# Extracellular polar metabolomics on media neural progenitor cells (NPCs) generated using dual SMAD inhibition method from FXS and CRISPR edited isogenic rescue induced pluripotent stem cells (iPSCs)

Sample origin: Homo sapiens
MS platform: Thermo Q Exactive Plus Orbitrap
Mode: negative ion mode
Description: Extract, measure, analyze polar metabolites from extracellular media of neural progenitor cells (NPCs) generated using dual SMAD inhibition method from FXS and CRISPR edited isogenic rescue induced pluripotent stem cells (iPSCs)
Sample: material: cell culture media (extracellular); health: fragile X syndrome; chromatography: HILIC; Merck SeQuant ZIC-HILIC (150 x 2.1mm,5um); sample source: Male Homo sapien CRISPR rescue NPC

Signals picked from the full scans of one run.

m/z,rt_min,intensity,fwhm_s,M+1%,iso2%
86.939,3.23,1.7e7,14,-,-
106.040,3.23,1.1e7,9,-,-
132.056,3.23,2.4e6,13,-,-
82.945,3.25,1.4e8,10,1,67
130.929,3.25,4.3e7,9,3,-
311.169,3.25,9.6e5,148,-,-
126.935,3.27,3.7e8,14,2,68
256.876,3.30,2.3e6,8,-,-
254.879,3.30,1.6e6,8,-,-
85.945,3.30,1.4e6,13,-,-
258.873,3.30,1.1e6,9,-,-
117.018,3.32,2.8e6,18,6,-
75.007,3.32,1.5e6,17,-,-
72.992,3.32,1.0e6,16,-,-
82.945,3.34,1.3e8,7,-,-
84.942,3.34,9.1e7,10,-,-
106.040,3.37,1.5e7,6,-,-
134.035,3.37,1.4e6,14,-,-
107.035,3.39,8.8e6,10,5,-
109.039,3.39,3.7e6,55,-,-
145.051,3.39,3.3e6,10,-,-
131.035,3.39,1.6e6,14,-,-
92.024,3.39,1.5e6,9,-,-
120.056,3.39,1.5e6,9,-,-
133.051,3.39,1.4e6,13,-,-
148.051,3.39,1.3e6,17,9,-
82.028,3.39,1.2e6,9,-,-
186.078,3.39,9.3e5,16,11,-
93.008,3.39,8.4e5,57,-,-
83.024,3.41,3.6e6,11,-,-
136.050,3.41,1.3e6,11,-,-
122.035,3.41,1.3e6,10,-,-
82.040,3.41,8.9e5,10,-,-
99.019,3.41,8.8e5,9,-,-
154.946,3.46,1.8e6,40,-,-
94.979,3.49,8.9e6,24,-,-
134.046,3.49,6.2e6,21,-,-
161.045,3.51,3.7e6,24,-,-
89.023,3.51,2.0e6,70,-,-
131.035,3.63,1.0e6,7,6,-
150.055,3.70,1.5e6,16,9,-
168.066,3.73,6.4e6,16,9,-
106.040,3.77,1.9e7,6,-,-
134.046,3.77,5.7e6,11,-,-
132.056,3.77,5.0e6,33,-,-
91.029,3.77,2.3e6,66,5,-
121.051,3.77,2.2e6,33,-,-
131.035,3.77,2.2e6,6,-,-
118.040,3.77,1.9e6,34,6,-
120.056,3.77,1.7e6,43,6,-
134.035,3.77,1.7e6,42,9,-
171.067,3.77,1.7e6,36,10,-
157.051,3.77,1.7e6,35,9,-
130.040,3.77,1.6e6,42,7,-
105.045,3.77,1.6e6,27,-,-
133.051,3.77,1.6e6,26,-,-
159.067,3.77,1.3e6,43,-,-
150.066,3.77,1.2e6,43,-,-
147.067,3.77,1.1e6,27,-,-
123.055,3.77,1.0e6,102,-,-
137.035,3.77,8.2e5,36,-,-
82.028,3.84,1.7e6,59,-,-
107.043,3.84,9.6e5,65,-,-
106.040,3.92,1.0e7,6,-,-
134.046,3.92,5.7e6,6,-,-
136.990,3.92,8.5e5,13,-,-
94.979,3.94,8.8e6,16,-,-
106.040,4.04,1.2e7,22,-,-
131.035,4.04,1.4e6,9,6,-
92.974,4.16,6.3e6,4,-,-
94.979,4.18,9.2e6,20,-,-
132.056,4.18,2.6e6,12,-,-
154.946,4.20,2.0e6,47,-,-
131.035,4.20,8.5e5,14,-,-
94.971,4.23,1.2e7,6,-,-
76.969,4.23,2.7e6,63,-,-
220.101,4.23,1.4e6,17,-,-
92.974,4.28,4.1e7,7,2,-
87.007,4.30,1.4e6,7,-,-
132.056,4.35,4.6e6,9,-,-
110.975,4.35,2.9e6,13,-,-
131.035,4.35,2.0e6,9,-,-
134.035,4.35,1.6e6,20,-,-
133.051,4.35,1.5e6,23,-,-
163.062,4.35,1.5e6,23,-,-
150.066,4.35,1.0e6,39,-,-
90.008,4.35,1.0e6,89,-,-
75.007,4.37,3.7e6,70,-,-
92.974,4.47,1.6e7,9,-,-
218.103,4.47,1.4e7,20,10,1
94.979,4.47,9.7e6,9,-,-
109.039,4.49,2.8e6,7,-,-
131.035,4.49,1.3e6,7,-,-
132.056,4.52,3.6e6,27,-,-
131.034,4.56,9.9e5,7,-,-
82.953,4.59,1.8e6,11,-,-
94.979,4.61,1.0e7,10,-,-
154.946,4.64,1.8e6,39,-,-
131.035,4.68,1.3e6,7,-,-
106.040,4.78,1.3e7,23,-,-
